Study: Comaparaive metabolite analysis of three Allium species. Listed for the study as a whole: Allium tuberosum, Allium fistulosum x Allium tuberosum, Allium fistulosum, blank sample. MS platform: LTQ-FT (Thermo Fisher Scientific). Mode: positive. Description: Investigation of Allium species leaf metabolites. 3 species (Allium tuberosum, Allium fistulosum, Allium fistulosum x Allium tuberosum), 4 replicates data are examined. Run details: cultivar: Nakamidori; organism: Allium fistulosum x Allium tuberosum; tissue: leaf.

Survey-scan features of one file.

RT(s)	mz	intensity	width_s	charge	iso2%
1074	383.191	6.0e4	7	-	-
1076	586.083	6.8e4	14	-	-
1078	266.232	3.6e4	50	-	-
1080	541.280	1.3e4	14	-	-
1081	224.012	6.2e4	22	-	-
1081	644.124	5.2e4	12	-	-
1081	374.070	4.2e4	8	-	-
1083	536.197	8.1e4	10	-	-
1083	619.096	2.0e4	8	-	-
1085	328.075	3.8e4	10	-	-
1086	609.310	1.5e4	13	-	-
1088	410.105	1.7e4	6	-	-
1088	239.211	1.6e4	11	-	-
1091	274.007	2.5e4	51	-	-
1094	142.097	4.6e4	36	-	-
1094	302.020	2.0e4	26	-	-
1100	1102.699	4.6e4	90	-	-
1100	306.999	4.6e4	72	1	-
1100	537.149	3.2e4	99	-	-
1100	408.186	2.8e4	13	-	-
1100	373.149	2.7e4	16	-	-
1100	554.175	2.0e4	61	-	-
1100	811.381	1.4e4	49	-	-
1102	224.012	6.3e4	28	-	-
1102	519.164	2.4e4	7	-	-
1102	463.130	2.1e4	55	-	-
1104	386.015	3.1e4	69	-	-
1104	427.041	1.7e4	43	-	-
1105	386.051	7.1e4	8	-	-
1105	266.232	3.9e4	38	-	-
1107	469.353	4.0e4	96	1	-
1107	249.206	3.4e4	46	-	-
1108	420.186	3.5e4	6	-	-
1108	403.160	2.7e4	10	-	-
1108	198.185	1.9e4	29	-	-
1110	376.032	1.5e4	23	-	-
1111	312.165	2.0e4	6	-	-
1112	558.107	5.2e4	11	-	-
1112	357.061	1.9e4	48	-	-
1112	223.057	1.8e4	11	-	-
1112	685.270	1.7e4	8	-	-
1112	578.311	1.7e4	12	-	-
1114	540.947	2.7e4	32	-	-
1114	241.074	2.0e4	29	-	-
1117	142.097	3.8e4	8	-	-
1117	811.372	1.4e4	20	-	-
1119	349.186	2.0e4	7	-	-
1119	811.437	1.9e4	43	-	-
1121	302.020	1.6e4	21	-	-
1123	610.294	2.6e4	162	-	-
1123	235.182	2.2e4	12	-	-
1125	536.112	8.0e4	8	-	-
1127	428.155	9.0e4	10	-	-
1127	554.174	2.1e4	15	-	-
1129	142.097	4.9e4	11	-	-
1129	195.088	2.7e4	44	-	-
1129	224.186	2.2e4	40	-	-
1132	472.104	4.4e4	11	-	-
1134	736.156	8.1e4	11	-	-
1134	736.187	5.0e4	11	-	-
1135	813.103	9.3e4	6	-	-
1135	628.294	4.6e4	9	-	-
1135	470.099	3.3e4	9	-	-
1137	380.066	3.9e4	6	-	-
1137	810.343	2.5e4	14	-	-
1138	796.191	5.7e4	9	-	-
1138	142.098	4.9e4	17	-	-
1140	609.291	7.0e4	28	-	-
1140	224.012	5.9e4	49	-	-
1140	810.374	2.6e4	66	2	-
1141	357.082	4.4e4	32	-	-
1141	810.936	4.2e4	28	-	-
1141	811.437	1.6e4	27	-	-
1145	920.316	1.0e5	8	1	-
1145	491.157	5.4e4	8	-	-
1145	378.039	2.8e4	26	-	-
1145	988.954	2.2e4	17	-	-
1146	408.259	8.7e4	6	-	-
1146	361.165	8.6e4	6	-	-
1146	702.297	7.3e4	7	-	-
1148	523.218	3.8e4	7	-	-
1148	349.186	2.5e4	7	-	-
1148	374.108	2.3e4	14	-	-
1148	373.228	1.8e4	12	-	-
1148	378.027	1.4e4	19	-	-
1149	493.054	6.7e4	18	-	-
1149	142.098	4.4e4	15	-	-
1149	1119.727	2.8e4	46	1	-
1149	224.186	2.1e4	10	-	-
1151	796.263	6.7e4	11	-	-
1151	267.544	1.8e4	13	-	-
1153	434.202	7.9e4	7	-	-
1153	277.078	7.4e4	9	-	-
1153	517.101	6.8e4	7	-	-
1153	611.162	4.4e4	7	-	-
1153	790.276	4.0e4	7	-	-
1155	554.176	2.3e4	42	-	-
1155	1081.272	1.6e4	8	-	-
1157	767.075	1.7e4	11	-	-
1157	357.062	1.5e4	29	-	-
1157	609.127	1.4e4	14	-	-
1159	540.947	2.2e4	26	-	-
1161	389.217	1.1e5	8	1	-
1161	1111.314	9.5e4	8	1	-
1161	757.234	6.7e4	8	-	-
1161	558.054	2.3e4	12	-	-
1163	553.075	5.0e4	12	-	-
1163	1025.378	3.0e4	19	-	-
1163	636.063	3.0e4	8	-	-
1163	297.555	2.4e4	12	-	-
1163	1103.704	2.0e4	25	-	-
1165	394.110	6.3e4	10	-	-
1165	142.098	5.1e4	18	-	-
1165	266.233	3.6e4	59	-	-
1165	637.105	2.2e4	12	-	-
1165	1018.965	1.8e4	24	-	-
1166	857.108	4.8e4	19	1	-
1166	790.240	2.1e4	8	-	-
1166	827.135	2.0e4	14	-	-
1168	820.215	6.1e4	17	1	-
1168	225.076	4.4e4	6	-	-
1168	435.133	1.4e4	12	-	-
1170	387.085	2.6e4	11	-	-
1170	376.032	2.1e4	214	-	-
1172	523.065	5.3e4	19	-	-
1172	558.107	4.2e4	8	-	-
1172	996.371	3.9e4	21	-	-
1172	606.052	3.8e4	23	-	-
1172	528.044	2.9e4	22	-	-
1172	628.195	1.6e4	25	-	-
1174	1003.460	4.9e4	21	2	-
1174	142.098	4.7e4	19	-	-
1174	622.100	3.5e4	17	-	-
1174	512.049	3.2e4	15	-	-
1174	399.092	2.5e4	13	-	-
1174	429.057	2.4e4	13	-	-
1174	815.141	1.9e4	9	-	-
1176	827.097	8.6e4	21	1	-
1176	790.204	6.6e4	20	1	-
1176	434.129	5.4e4	21	-	-
1176	414.052	4.2e4	16	-	-
1176	826.090	3.0e4	13	-	-
1176	581.173	1.6e4	13	-	-
1178	282.549	7.3e4	20	2	-
1178	387.202	6.2e4	11	-	-
1178	995.367	5.9e4	21	-	-
1178	709.159	5.6e4	7	-	-
1178	607.094	3.0e4	18	2	-
1178	378.040	2.6e4	20	-	-
1178	481.030	2.4e4	12	-	-
1178	1213.184	2.0e4	15	-	-
1180	262.036	2.7e4	18	-	-
1180	463.131	2.2e4	100	-	-
1181	389.217	9.9e4	8	-	-
1181	224.012	4.8e4	10	-	-
1181	436.182	4.7e4	7	-	-
1181	856.195	3.8e4	16	-	-
1185	378.025	1.7e4	64	-	-
1185	482.030	1.4e4	10	-	-
1186	759.182	1.0e5	6	-	-
1186	810.902	5.0e4	25	-	-
1186	638.268	4.9e4	13	-	-
1186	736.170	3.4e4	6	-	-
1186	195.088	2.7e4	127	-	-
1186	528.045	2.0e4	12	-	-
1188	224.012	4.7e4	5	-	-
1189	680.132	5.8e4	9	2	-
1189	919.297	3.8e4	7	-	-
1189	404.119	2.9e4	15	-	-
1191	979.301	3.2e4	12	-	-
1193	291.174	8.5e4	7	-	-
1193	676.098	6.9e4	17	-	-
1193	266.233	4.6e4	162	-	-
1193	389.217	4.5e4	9	-	-
1193	378.029	1.8e4	40	-	-
1195	142.097	5.6e4	20	-	-
1196	294.264	2.1e4	33	-	-
1198	465.233	9.6e4	10	-	-
1202	977.726	5.8e4	9	-	-
1202	695.137	2.9e4	9	-	-
1205	198.185	2.3e4	136	-	-
1207	224.012	6.3e4	30	-	-
1207	224.186	1.9e4	59	-	-
1211	142.097	5.3e4	18	-	-
1211	505.265	4.1e4	21	1	-
1211	552.201	2.3e4	7	-	-
1211	239.212	1.4e4	15	-	-
1212	269.102	9.5e4	10	-	-
1212	345.154	8.5e4	7	-	-
1212	726.258	6.4e4	5	-	-
1212	261.580	4.7e4	8	-	-
1212	517.155	4.1e4	8	-	-
1212	754.125	3.7e4	10	-	-
1212	535.166	3.4e4	7	-	-
1212	810.952	1.6e4	14	-	-
1214	589.085	4.0e4	8	-	-
1214	558.255	3.4e4	8	-	-
1214	1143.439	2.5e4	6	-	-
1214	811.379	1.4e4	9	-	-
1214	269.105	1.4e4	8	-	-
1216	1004.267	6.4e4	6	-	-
1216	540.947	3.3e4	35	-	-
1216	224.185	1.5e4	11	-	-
1217	427.042	2.4e4	39	-	-
1217	382.029	1.8e4	59	-	-
1219	269.161	4.2e4	6	-	-
1219	348.122	3.1e4	6	-	-
1220	283.031	3.2e4	6	-	-
1222	367.196	6.2e4	6	-	-
1222	1463.270	3.2e4	8	-	-
1224	391.160	4.9e4	10	-	-
1227	810.935	3.6e4	31	-	-
1229	224.012	6.8e4	35	-	-
1229	142.097	4.7e4	12	-	-
1229	812.417	2.1e4	18	-	-
1229	558.586	1.8e4	14	-	-
1229	480.158	1.4e4	14	-	-
1230	470.097	6.6e4	7	-	-
1230	405.176	3.3e4	15	-	-
1230	302.020	1.7e4	47	-	-
1230	471.118	1.7e4	7	-	-
1232	389.217	3.8e4	9	-	-
1234	528.115	9.7e4	8	-	-
1234	920.234	4.3e4	10	-	-
1236	142.097	5.1e4	13	-	-
1236	818.412	1.8e4	16	-	-
1238	419.191	3.6e4	10	-	-
1240	517.101	5.7e4	6	-	-
1240	277.078	5.2e4	7	-	-
1240	417.176	5.1e4	10	-	-
1242	389.144	5.9e4	7	-	-
1244	402.125	9.8e4	7	-	-
1244	375.165	9.1e4	7	-	-
1244	594.125	5.5e4	9	-	-
1244	609.339	4.4e4	9	-	-
1244	475.090	4.2e4	9	-	-
1244	249.206	4.1e4	22	-	-
1244	997.996	4.0e4	7	-	-
1244	459.222	3.6e4	7	-	-
1244	469.354	3.4e4	76	-	-
1244	378.029	1.4e4	43	-	-
1245	463.154	4.5e4	17	-	-
1245	337.041	2.6e4	9	-	-
1245	1123.677	1.6e4	9	-	-
1247	373.222	3.7e4	27	-	-
1249	431.190	7.5e4	8	-	-
1249	1103.702	1.7e4	39	-	-
1249	380.094	1.4e4	32	-	-
1251	630.112	4.1e4	10	-	-
1251	391.284	2.1e4	143	-	-
1253	459.222	9.0e4	10	-	-
1253	241.074	3.0e4	8	-	-
1253	378.039	2.7e4	32	-	-
1253	494.260	2.1e4	10	-	-
1255	435.186	2.0e4	12	-	-
1255	810.951	1.8e4	32	-	-
1257	919.251	7.0e4	8	-	-
1257	697.162	2.6e4	8	-	-
1257	609.174	2.1e4	10	-	-
1257	812.419	1.8e4	16	-	-
1259	302.020	1.6e4	54	-	-
1259	208.082	1.4e4	24	-	-
1261	142.098	4.5e4	30	-	-
1263	988.499	4.3e4	8	-	-
1263	811.437	2.1e4	22	-	-
1263	346.259	1.5e4	8	-	-
1265	224.012	7.1e4	16	-	-
1265	382.029	2.0e4	22	-	-
1265	505.265	1.8e4	18	-	-
1267	540.947	3.2e4	37	3	-
1267	872.090	2.3e4	30	-	-
1269	405.176	6.1e4	8	-	-
1269	475.218	2.0e4	10	-	-
1269	628.195	1.6e4	57	-	-
1271	454.207	3.6e4	8	-	-
1271	357.062	2.9e4	67	-	-
1273	224.012	8.1e4	32	-	-
1273	810.935	3.2e4	25	-	-
1273	812.422	2.5e4	13	-	-
1273	610.295	2.3e4	23	-	-
1273	308.000	1.5e4	18	-	-
1275	810.377	2.8e4	79	-	-
1275	472.124	2.3e4	10	-	-
1275	1495.674	1.9e4	10	-	-
1275	463.131	1.8e4	11	-	-
1277	470.114	4.1e4	11	-	-
1277	558.920	1.7e4	19	-	-
1277	333.104	1.4e4	30	-	-
1279	609.311	1.7e4	27	-	-
1281	529.215	8.3e4	9	-	-
1281	431.119	3.4e4	17	-	-
1282	379.038	6.7e4	559	-	-
1282	988.846	4.6e4	7	-	-
1282	195.088	2.6e4	24	-	-
1282	539.621	2.5e4	11	-	-
1282	982.885	2.3e4	7	2	-
1284	1473.751	9.7e4	9	2	-
1284	1001.143	9.4e4	7	-	-
1284	983.196	7.3e4	7	-	-
1284	983.449	7.0e4	7	-	-
1284	983.531	5.9e4	9	-	-
1284	142.098	5.7e4	28	-	-
1284	1001.810	5.6e4	7	-	-
1284	249.206	4.5e4	72	-	-
1284	983.865	3.3e4	7	-	-
1284	378.027	1.4e4	46	-	-
1286	872.292	4.0e4	39	-	-
1286	378.040	2.6e4	7	-	-
1286	239.212	1.5e4	26	-	-
1288	540.244	8.4e4	8	-	-
1288	825.143	7.6e4	6	2	-
1288	825.394	6.5e4	8	-	-
1288	330.099	6.1e4	8	-	-
1288	1082.184	5.9e4	6	-	-
1288	1082.854	2.5e4	12	-	-
1288	190.071	1.6e4	67	-	-
1290	1009.383	2.8e4	12	-	-
1290	537.081	2.7e4	14	-	-
1290	810.370	2.3e4	10	-	-
1290	308.001	1.3e4	19	-	-
1290	1118.690	1.3e4	23	-	-
1292	401.108	9.6e4	17	1	-
1292	687.287	5.4e4	8	-	-
1294	404.100	7.2e4	8	-	-
1294	377.041	5.4e4	212	-	-
1296	294.264	1.6e4	50	-	-
1298	603.206	9.5e4	10	-	-
1299	224.186	1.7e4	46	-	-
1301	492.244	4.3e4	8	-	-
1303	963.826	6.4e4	8	3	-
1303	685.271	5.0e4	8	-	-
1303	554.176	2.0e4	24	-	-
1306	518.113	3.9e4	14	-	-
1306	1076.552	3.6e4	10	3	-
1306	1103.705	1.9e4	80	-	-
1307	418.135	4.2e4	14	-	-
1309	978.146	4.5e4	8	-	-
1309	142.097	4.4e4	26	-	-
1309	1010.466	3.4e4	23	2	-
1309	496.054	3.0e4	14	-	-
1309	198.185	2.1e4	36	-	-
1309	611.167	1.7e4	24	-	-
1311	381.036	3.2e4	71	-	-
1311	872.091	2.6e4	20	-	-
1313	451.218	5.2e4	10	-	-
1313	502.081	1.7e4	16	-	-
1316	449.110	5.1e4	10	-	-
1316	412.218	5.1e4	10	-	-
1316	241.074	4.9e4	37	-	-
1316	810.343	1.7e4	27	-	-
1316	376.028	1.6e4	125	-	-
1316	378.029	1.5e4	35	-	-
1317	872.492	2.7e4	27	-	-
1319	647.245	5.2e4	8	-	-
1321	224.012	8.2e4	9	-	-
1321	872.692	2.5e4	25	-	-
1321	558.586	2.0e4	31	-	-
1323	810.381	3.5e4	19	1	-
1323	628.195	1.9e4	39	-	-
1325	452.064	8.3e4	9	-	-
1325	373.222	4.6e4	23	-	-
1325	333.104	1.8e4	21	-	-
1325	309.998	1.5e4	27	-	-
1327	810.399	7.0e4	115	-	-
1329	945.315	2.3e4	13	-	-
1330	337.041	7.5e4	17	-	-
1330	354.068	5.5e4	12	-	-
1330	463.131	1.4e4	13	-	-
1332	208.082	1.7e4	48	-	-
1334	993.288	8.5e4	8	-	-
1334	232.559	8.1e4	8	-	-
1334	431.155	4.7e4	8	-	-
1334	241.075	4.4e4	21	-	-
1334	249.206	3.2e4	10	-	-
1334	453.233	1.7e4	8	-	-
1336	428.064	5.0e4	12	-	-
1336	269.105	2.2e4	8	-	-
1336	470.357	1.4e4	16	-	-
1338	609.218	4.4e4	10	-	-
1340	757.198	7.7e4	8	-	-
1340	142.098	4.9e4	16	-	-
1340	306.999	4.5e4	65	-	-
1342	224.012	8.7e4	25	-	-
1342	518.112	4.8e4	16	-	-
1342	451.217	2.0e4	14	-	-
1342	541.282	1.5e4	32	-	-
1342	378.024	1.5e4	40	-	-
1344	810.875	3.3e4	150	-	-
1344	382.029	2.0e4	29	-	-
1344	302.020	1.8e4	82	-	-
1344	810.343	1.3e4	10	-	-
1346	386.015	4.6e4	71	-	-
1346	523.217	4.1e4	8	-	-
1346	469.354	3.8e4	60	-	-
1348	477.233	8.5e4	9	-	-
1348	502.081	3.9e4	7	-	-
1348	357.062	3.1e4	95	-	-
1348	378.029	1.8e4	70	-	-
1348	609.311	1.4e4	15	-	-
1350	389.181	3.0e4	9	-	-
